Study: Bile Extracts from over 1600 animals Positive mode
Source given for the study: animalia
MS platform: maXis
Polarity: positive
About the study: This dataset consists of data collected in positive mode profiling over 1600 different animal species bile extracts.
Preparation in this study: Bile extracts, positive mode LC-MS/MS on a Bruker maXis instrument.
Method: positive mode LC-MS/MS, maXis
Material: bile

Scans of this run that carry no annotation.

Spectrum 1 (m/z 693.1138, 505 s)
693.119,37
691.578,6
414.272,9
413.269,32
301.138,23
301.076,6
252.876,7
245.084,6
226.952,15
216.927,13
216.902,7
185.079,9
184.889,7
184.077,100

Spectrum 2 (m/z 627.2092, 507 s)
624.207,5
624.070,4
624.019,4
597.147,3
350.058,6
349.057,16
302.149,21
301.140,100
301.082,3
301.047,3
301.006,3
236.900,3
216.915,3
158.968,3

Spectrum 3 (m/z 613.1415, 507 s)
613.144,100
611.307,4
610.230,4
572.295,4
571.342,7
539.300,5
454.833,3
335.189,5
304.025,5
301.142,8
294.901,4
244.852,4
226.885,4
135.005,4

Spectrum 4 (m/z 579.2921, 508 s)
302.145,17
301.142,100

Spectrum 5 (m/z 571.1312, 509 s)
571.126,100
568.548,8
545.101,13
544.091,11
543.105,21
543.036,7
311.298,4
284.293,4
242.852,4
226.951,5
200.959,5
200.942,4
158.956,4
132.074,4

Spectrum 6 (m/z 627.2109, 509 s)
625.197,4
624.037,6
623.035,3
349.051,12
319.164,3
302.149,10
301.141,100
301.054,3
245.084,4
226.953,8
216.919,4
200.955,4
184.891,6
158.971,3

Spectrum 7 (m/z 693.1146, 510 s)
693.117,88
413.257,10
302.143,5
301.142,10
294.942,4
226.949,13
216.925,3
186.085,3
186.056,4
185.076,13
184.892,3
184.076,100
158.972,6
125.003,4

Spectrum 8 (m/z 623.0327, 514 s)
623.029,93
621.210,8
558.011,31
541.012,15
540.005,100
477.995,36
475.996,16
455.989,19
415.970,14
413.985,13
393.973,28
351.959,9
331.944,17
301.139,19

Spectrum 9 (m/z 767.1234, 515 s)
764.550,32
625.513,29
623.492,31
441.293,85
441.254,29
362.900,31
356.077,35
355.067,43
300.056,42
226.955,100
184.075,94
176.077,29
158.967,39
146.987,44

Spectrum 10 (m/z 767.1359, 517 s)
767.134,100
722.462,2
721.465,2
624.509,3
623.498,8
442.286,2
441.301,12
397.405,7
349.063,3
226.950,4
216.923,3
200.961,3
184.076,17
164.015,3

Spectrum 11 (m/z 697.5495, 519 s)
420.399,3
419.395,19
303.149,2
302.144,18
301.141,100
184.891,2

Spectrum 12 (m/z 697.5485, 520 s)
420.399,6
419.394,19
303.152,3
302.144,19
301.141,100
184.078,3

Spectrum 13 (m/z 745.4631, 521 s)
420.402,25
420.350,9
419.399,100
419.314,9
350.060,19
349.057,100
348.983,6
336.919,9
301.146,7
226.959,10
216.917,6
200.954,28
184.077,71
158.961,9

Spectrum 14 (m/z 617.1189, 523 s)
617.117,100
614.625,2
540.001,2
419.395,2
299.053,3
284.821,2
252.872,2
243.094,2
226.956,2
226.049,2
195.001,2
184.891,3
170.976,1
164.932,2

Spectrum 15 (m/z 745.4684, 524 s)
420.403,18
419.399,90
359.025,8
349.061,61
349.017,16
336.922,15
302.137,8
301.146,13
226.951,16
216.928,9
200.955,43
184.075,100
135.007,11
119.093,9

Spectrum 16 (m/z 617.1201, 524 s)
617.116,100
615.225,1
539.996,1
357.074,2
356.068,2
305.013,1
302.057,1
301.051,3
299.065,3
241.092,1
227.018,1
225.043,1
223.068,2
223.049,1

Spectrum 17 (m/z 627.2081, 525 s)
625.153,14
624.045,6
543.102,14
349.056,15
302.145,24
301.145,100
285.011,5
226.946,8
218.923,8
216.926,7
200.950,5
184.889,6
158.970,6
135.006,4

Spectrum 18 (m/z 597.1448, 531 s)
597.145,100
595.165,1
595.124,1
226.954,2
200.954,2
158.967,1
97.106,1

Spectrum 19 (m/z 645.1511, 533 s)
645.147,100
643.180,3
620.131,2
619.115,7
619.044,2
618.121,8
617.112,16
617.004,2
375.088,2
357.051,2
355.056,2
226.960,1
200.954,2
158.963,2

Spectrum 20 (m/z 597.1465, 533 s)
597.146,100
595.424,3
595.139,7
557.092,3
497.274,3
311.289,3
300.071,3
299.063,4
226.951,8
225.035,4
200.955,6
190.917,2
184.890,3
158.956,5

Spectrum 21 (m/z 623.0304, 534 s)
623.033,100
621.211,15
558.002,21
541.003,13
540.007,86
477.988,48
475.991,33
455.982,24
415.969,22
413.970,16
393.972,22
351.963,19
331.955,22
226.952,14

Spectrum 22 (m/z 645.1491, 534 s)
645.148,100
643.492,6
643.135,5
642.160,6
619.120,6
617.118,24
365.140,8
301.144,11
286.188,5
226.951,14
216.935,6
196.138,5
184.894,6
135.010,11

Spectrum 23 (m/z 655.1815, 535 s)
655.187,100
653.170,30
653.038,4
652.249,8
652.167,5
347.806,4
311.212,4
301.148,5
226.955,10
225.047,5
216.926,11
200.952,13
185.891,6
167.059,5

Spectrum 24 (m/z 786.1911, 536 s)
786.194,12
784.189,71
783.188,100
783.027,4
782.919,2
782.195,48
782.030,3
226.949,4
216.925,2
185.074,4
184.076,55

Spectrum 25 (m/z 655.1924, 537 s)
655.195,100
653.177,18
653.103,6
624.583,4
299.052,6
270.961,5
255.132,4
250.883,4
244.983,4
226.955,20
216.921,16
200.958,5
158.965,7
134.989,5

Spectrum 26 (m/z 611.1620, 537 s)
611.161,100
609.155,1
200.957,1

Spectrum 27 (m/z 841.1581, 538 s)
841.155,100
781.212,2
430.907,2
368.889,3
362.938,3
362.909,4
336.936,2
299.047,2
294.933,3
226.953,16
216.924,2
200.932,2
184.075,3
158.958,2

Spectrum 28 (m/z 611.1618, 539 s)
611.163,100
609.472,1
609.164,1
544.111,1
543.092,2
336.917,1
299.056,1
270.975,1
252.870,1
226.940,1
216.919,2
200.955,6
184.895,1
135.009,2

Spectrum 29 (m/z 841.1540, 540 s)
841.157,100
498.872,2
476.191,2
430.901,5
362.920,7
336.929,3
299.059,5
294.929,3
270.980,2
226.955,22
223.068,2
200.957,4
184.893,2
184.068,4

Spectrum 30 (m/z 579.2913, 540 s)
577.404,2
342.171,4
319.147,2
302.142,19
301.139,100
301.081,9
242.842,2
216.924,2
162.055,2
158.966,3
135.006,3
